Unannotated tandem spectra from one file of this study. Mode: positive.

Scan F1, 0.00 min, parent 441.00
169.050 3
196.988 7
208.986 2
226.997 31
230.017 1
231.023 2
245.017 11
308.063 1
326.222 100
344.115 1
367.076 1
423.078 2

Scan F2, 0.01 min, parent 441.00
169.028 4
180.979 2
197.025 10
209.010 3
227.019 45
230.018 2
231.004 2
245.036 16
298.085 1
308.095 1
326.099 100
344.137 1
367.056 1
395.020 1
423.154 3

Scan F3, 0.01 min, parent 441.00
169.028 3
180.977 1
196.993 8
208.964 2
226.992 33
229.996 2
230.995 1
245.017 11
298.128 1
326.127 100
344.092 1
367.040 1
423.052 3

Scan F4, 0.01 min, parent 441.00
169.026 3
196.995 9
209.015 2
227.004 38
229.995 2
230.989 1
245.018 12
298.093 1
308.080 1
326.135 100
367.070 1
423.075 3

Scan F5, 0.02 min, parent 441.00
169.123 4
181.040 1
196.978 11
208.985 3
227.005 48
230.005 2
231.006 2
245.038 18
298.166 1
308.103 1
326.086 100
344.125 1
367.072 1
380.032 1
395.004 1
423.083 4

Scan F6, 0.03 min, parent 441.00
169.067 3
197.042 6
209.027 2
227.034 29
230.036 1
231.061 1
245.052 10
326.355 100
344.121 1
423.097 2

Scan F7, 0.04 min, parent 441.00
169.085 3
181.042 1
197.031 8
209.016 3
227.024 36
230.029 2
231.025 2
245.049 12
298.143 1
308.090 1
326.116 100
344.141 1
367.094 1
380.069 1
423.088 3

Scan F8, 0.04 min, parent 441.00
169.062 3
197.018 6
209.000 2
227.035 28
230.036 1
231.050 1
245.066 9
308.122 1
326.344 100
423.115 2

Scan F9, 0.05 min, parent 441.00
169.133 3
197.001 8
208.972 2
227.010 33
229.986 1
230.997 1
245.024 12
326.226 100
367.127 1
423.043 3

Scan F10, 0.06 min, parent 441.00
169.046 3
197.000 6
208.972 2
227.014 27
230.007 1
231.015 1
245.022 9
326.305 100
423.095 2

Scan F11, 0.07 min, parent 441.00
169.075 4
181.021 1
197.030 9
209.008 3
227.024 39
230.040 2
231.039 2
245.063 13
298.101 1
308.094 1
326.085 100
367.098 1
380.118 1
423.085 3

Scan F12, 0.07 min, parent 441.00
169.037 4
181.036 1
197.009 11
208.985 3
226.980 45
230.017 2
230.992 2
245.019 17
298.133 1
308.054 1
326.090 100
344.173 1
367.155 1
380.007 1
395.036 1
423.062 3

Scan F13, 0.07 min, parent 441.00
169.073 3
197.046 6
209.014 2
227.047 29
230.037 1
231.031 1
245.049 10
326.299 100
423.105 2

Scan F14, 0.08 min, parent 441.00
169.048 4
181.011 1
197.017 8
208.968 2
227.005 34
230.026 2
231.073 1
245.025 13
308.086 1
326.136 100
367.098 1
423.070 3

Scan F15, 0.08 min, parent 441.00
169.084 3
181.028 1
197.019 8
209.001 3
227.043 34
230.047 2
231.043 1
245.036 12
326.250 100
423.093 3

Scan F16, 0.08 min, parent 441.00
169.068 5
181.002 1
197.018 10
208.997 3
227.011 48
230.039 2
231.032 2
244.063 1
245.050 16
298.091 1
308.092 1
326.135 100
344.100 1
367.071 1
380.088 1
395.071 1
423.076 4

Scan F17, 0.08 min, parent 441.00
168.999 3
196.982 7
208.983 2
226.998 29
230.022 1
231.030 1
245.010 10
326.228 100
423.076 2

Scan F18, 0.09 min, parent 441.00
169.036 3
197.012 8
208.991 2
227.012 37
230.003 2
231.029 2
245.041 12
308.093 1
326.107 100
344.097 1
367.045 1
423.060 3

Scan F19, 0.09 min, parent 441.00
169.043 3
197.010 7
208.996 3
226.997 32
230.017 1
231.024 1
245.034 12
308.068 1
326.132 100
367.071 1
380.074 1
423.094 3

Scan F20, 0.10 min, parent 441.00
169.052 3
197.008 6
208.978 2
226.990 26
230.003 1
231.036 1
245.017 9
326.263 100
423.073 2

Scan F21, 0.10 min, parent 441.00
169.040 3
196.992 6
209.003 2
227.026 30
230.036 1
231.021 1
245.052 11
326.170 100
423.082 2

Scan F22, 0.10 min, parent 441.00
169.056 4
197.029 8
208.990 3
227.036 36
230.054 1
231.138 2
245.044 13
298.135 1
308.141 1
326.163 100
367.108 1
380.058 1
423.119 3

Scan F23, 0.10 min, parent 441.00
169.074 3
197.012 7
209.009 2
226.997 31
230.037 1
231.023 1
245.025 11
326.229 100
367.074 1
423.079 2

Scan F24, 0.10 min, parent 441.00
169.037 3
197.022 6
208.956 2
227.001 27
230.022 1
231.028 1
245.012 9
308.089 1
326.304 100
423.052 2

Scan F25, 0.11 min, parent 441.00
169.032 5
181.074 1
196.981 12
208.990 3
226.987 47
229.983 2
231.090 2
244.080 1
245.014 16
298.084 1
326.100 100
344.125 1
367.079 2
380.006 2
394.987 1
423.071 4

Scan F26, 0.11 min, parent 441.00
169.048 3
196.984 6
208.951 2
226.993 33
229.995 2
231.004 2
245.010 11
298.066 1
308.088 1
326.217 100
423.051 2

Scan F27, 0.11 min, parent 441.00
169.080 3
197.034 8
209.009 2
227.045 30
230.007 1
231.041 1
245.051 11
298.202 1
308.225 1
326.144 100
423.110 3

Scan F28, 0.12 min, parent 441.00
169.042 4
180.979 1
197.008 11
208.975 3
226.998 45
229.995 2
231.006 2
245.030 15
298.089 1
308.059 1
326.094 100
344.206 1
367.128 2
380.038 1
395.040 1
423.074 3

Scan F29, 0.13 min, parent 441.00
169.068 3
197.058 6
209.009 2
227.053 30
230.023 2
231.057 1
245.057 10
308.112 1
326.322 100
423.100 2

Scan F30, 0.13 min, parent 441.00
169.019 4
180.984 2
196.981 10
208.960 3
226.965 46
230.020 2
230.991 2
244.005 1
244.990 17
298.093 2
308.079 2
326.080 100
344.079 1
367.016 1
380.015 1
423.024 3

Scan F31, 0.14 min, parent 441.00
169.029 3
196.981 7
208.978 2
227.005 32
230.011 1
231.022 1
245.020 12
326.116 100
423.087 2

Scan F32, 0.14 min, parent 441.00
169.042 5
181.102 1
197.029 9
208.955 3
227.020 45
229.987 2
231.033 2
245.021 17
298.174 1
308.075 2
326.117 100
344.160 2
367.096 2
380.054 1
395.133 1
423.105 4

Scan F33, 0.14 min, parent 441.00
169.046 3
196.989 8
208.965 2
227.027 35
230.027 2
231.089 1
245.019 13
326.121 100
344.075 1
367.042 1
423.070 2

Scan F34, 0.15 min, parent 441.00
169.066 3
197.043 6
209.004 2
227.026 28
230.036 1
231.025 1
245.039 10
326.294 100
423.109 2

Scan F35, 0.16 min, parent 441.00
169.042 5
181.017 1
196.999 11
208.979 4
226.993 46
230.005 2
231.018 2
245.005 16
298.156 1
308.050 1
326.069 100
344.058 1
367.061 2
380.109 1
395.013 1
423.056 3

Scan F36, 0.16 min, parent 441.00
169.024 4
180.974 1
196.997 10
208.954 3
226.999 43
229.994 2
231.024 2
245.017 17
298.093 1
308.097 2
326.072 100
344.063 1
354.065 1
367.024 1
380.048 1
395.010 1
423.096 3

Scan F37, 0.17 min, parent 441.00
169.051 4
180.972 1
197.003 11
209.034 3
226.996 47
230.008 2
231.005 2
245.005 16
298.076 1
308.103 1
326.078 100
344.190 1
367.068 1
380.009 1
395.014 1
423.025 4

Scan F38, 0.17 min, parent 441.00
169.055 3
197.019 6
208.974 2
226.999 28
229.999 1
231.009 1
245.019 10
326.283 100
423.042 2

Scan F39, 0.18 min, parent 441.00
169.046 3
197.007 7
208.987 2
227.006 31
229.995 2
231.021 1
244.993 11
326.212 100
423.048 2

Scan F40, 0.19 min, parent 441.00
169.038 4
181.004 1
197.006 10
208.960 3
227.014 40
229.983 2
231.020 2
245.019 14
298.097 1
308.144 1
326.078 100
344.104 1
367.065 1
380.050 1
423.090 3

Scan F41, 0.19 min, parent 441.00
169.031 3
197.008 6
209.022 2
227.000 28
230.028 1
231.034 1
245.034 10
326.269 100
423.099 2

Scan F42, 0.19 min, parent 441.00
169.058 3
197.013 7
208.980 2
227.000 30
230.022 1
231.000 1
245.009 10
326.253 100
423.052 2

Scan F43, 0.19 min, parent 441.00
169.057 3
197.031 7
209.024 2
227.027 30
230.059 1
231.042 2
245.050 11
326.249 100
423.084 2

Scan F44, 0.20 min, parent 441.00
169.017 3
196.992 8
208.985 2
227.006 34
230.004 2
231.021 2
245.001 13
298.120 1
308.115 1
326.115 100
344.105 1
367.055 1
423.081 2

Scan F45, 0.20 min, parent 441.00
169.021 3
180.971 1
197.007 7
208.991 3
226.995 31
230.060 1
230.998 1
245.007 11
308.057 1
326.193 100
367.055 1
423.057 2

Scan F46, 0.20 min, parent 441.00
169.075 3
197.047 6
209.005 2
227.055 26
230.045 1
231.051 1
245.063 9
326.358 100
423.101 2

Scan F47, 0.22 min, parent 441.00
169.049 3
197.055 7
209.014 2
227.042 31
230.094 1
231.056 1
245.059 11
326.245 100
344.115 1
367.115 1
423.113 2

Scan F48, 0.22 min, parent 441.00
169.057 3
196.991 7
209.063 2
227.002 34
229.999 2
230.982 1
245.007 11
326.166 100
367.033 1
423.038 2

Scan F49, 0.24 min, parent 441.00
169.014 3
197.004 7
208.958 2
226.990 32
229.998 1
230.993 1
244.998 11
308.142 1
326.216 100
423.036 2

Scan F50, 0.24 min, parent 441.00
169.029 4
181.034 1
196.988 8
208.956 3
227.015 37
230.009 2
230.997 2
245.035 13
308.071 1
326.118 100
344.111 1
367.055 1
380.041 1
423.072 3

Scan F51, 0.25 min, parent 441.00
169.026 4
196.991 8
208.966 2
226.995 35
229.990 2
231.003 2
245.018 13
326.109 100
367.040 1
423.078 3

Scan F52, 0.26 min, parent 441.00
169.023 4
180.982 1
196.995 9
208.986 3
227.012 42
230.007 2
231.020 2
245.030 14
298.042 1
326.140 100
367.087 1
380.127 1
423.077 3

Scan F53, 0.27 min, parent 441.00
169.017 3
197.010 8
208.980 2
226.998 34
229.998 1
231.013 2
244.999 12
298.148 1
326.198 100
367.116 1
423.093 3

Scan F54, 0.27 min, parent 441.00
169.042 3
180.997 1
197.005 8
208.995 3
226.999 33
229.991 2
231.016 1
245.029 12
326.208 100
380.096 1
423.093 2

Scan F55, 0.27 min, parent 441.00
169.041 3
181.093 1
197.026 8
208.980 2
227.024 36
230.019 2
231.009 2
245.030 13
308.148 1
326.131 100
367.074 1
423.055 3

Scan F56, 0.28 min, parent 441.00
169.077 4
181.020 1
197.029 10
209.024 3
227.033 45
230.003 2
231.033 2
245.034 16
298.111 1
308.122 1
326.129 100
344.117 1
367.063 1
393.035 1
423.087 3

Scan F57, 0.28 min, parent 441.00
169.027 5
180.978 2
197.007 10
208.977 3
226.995 47
230.018 2
231.013 2
245.008 17
298.144 1
308.050 2
326.066 100
344.067 1
354.133 1
367.040 1
380.059 2
395.124 1
423.074 4

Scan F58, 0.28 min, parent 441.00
169.055 3
197.024 7
208.995 2
227.043 31
230.118 1
231.035 1
245.023 11
326.240 100
423.116 2

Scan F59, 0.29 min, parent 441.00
169.062 3
197.047 7
209.001 3
227.023 34
230.041 1
231.030 1
245.059 11
326.253 100
367.179 1
423.101 2

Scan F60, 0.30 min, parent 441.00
169.046 2
197.011 6
208.974 2
226.990 26
230.021 1
231.009 1
245.012 9
326.281 100
423.052 2

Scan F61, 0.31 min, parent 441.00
169.088 2
197.046 6
209.009 2
227.026 26
230.015 1
231.071 1
245.051 9
326.293 100
423.124 2

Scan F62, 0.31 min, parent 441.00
169.010 3
196.980 6
208.967 2
226.988 29
229.978 1
230.968 1
245.002 11
326.219 100
423.043 2

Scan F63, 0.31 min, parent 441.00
169.023 4
196.978 8
208.971 2
227.022 37
230.024 2
231.002 2
245.013 13
298.089 1
308.075 1
326.118 100
344.041 1
380.021 1
423.066 3

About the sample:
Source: Xenorhabdus nematophila
Instrument: LTQ Velos
Sample: method: LTQ Velos LC-MS/MS
Data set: desferrioxamine Xenorhabdus
MassIVE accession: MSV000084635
